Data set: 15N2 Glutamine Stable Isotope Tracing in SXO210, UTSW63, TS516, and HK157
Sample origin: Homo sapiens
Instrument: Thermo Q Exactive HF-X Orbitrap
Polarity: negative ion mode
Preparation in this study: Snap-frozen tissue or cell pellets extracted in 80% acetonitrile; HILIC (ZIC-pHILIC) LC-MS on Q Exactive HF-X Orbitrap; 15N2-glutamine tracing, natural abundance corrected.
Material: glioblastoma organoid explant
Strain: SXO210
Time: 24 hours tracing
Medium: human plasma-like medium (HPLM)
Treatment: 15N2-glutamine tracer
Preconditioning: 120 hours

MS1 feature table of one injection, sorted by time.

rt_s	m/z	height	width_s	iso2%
148	71.014	1.3e5	11	-
148	154.966	1.2e5	53	-
148	824.546	1.0e5	17	-
148	723.517	1.0e5	10	-
148	889.577	1.0e5	14	-
148	818.557	7.9e4	10	-
148	272.098	7.6e4	14	-
149	79.957	1.7e5	10	-
149	99.020	1.2e5	8	-
149	167.038	1.2e5	20	-
149	169.017	9.5e4	19	-
150	352.997	1.3e5	44	-
150	842.558	9.0e4	11	-
150	792.558	8.8e4	8	-
150	846.588	8.7e4	8	-
152	135.942	1.8e5	14	-
152	154.087	1.2e5	27	-
153	83.025	5.2e5	7	-
153	99.006	3.3e5	112	-
153	343.995	1.5e5	27	-
153	777.565	1.1e5	19	-
154	846.624	1.4e5	43	-
155	122.022	2.3e5	56	-
155	422.328	2.1e5	30	-
155	133.992	1.9e5	24	-
156	135.975	2.5e5	10	-
156	194.940	1.0e5	7	-
156	320.136	9.0e4	9	-
156	765.569	7.6e4	7	-
157	426.287	4.0e5	27	-
157	165.024	1.7e5	9	-
157	100.004	1.3e5	48	-
157	225.150	9.7e4	14	-
157	179.014	9.4e4	11	-
157	279.164	9.0e4	20	-
157	173.963	7.1e4	10	-
158	155.004	4.9e5	78	-
158	232.925	2.6e5	42	-
158	142.020	1.6e5	41	-
158	378.141	1.5e5	11	-
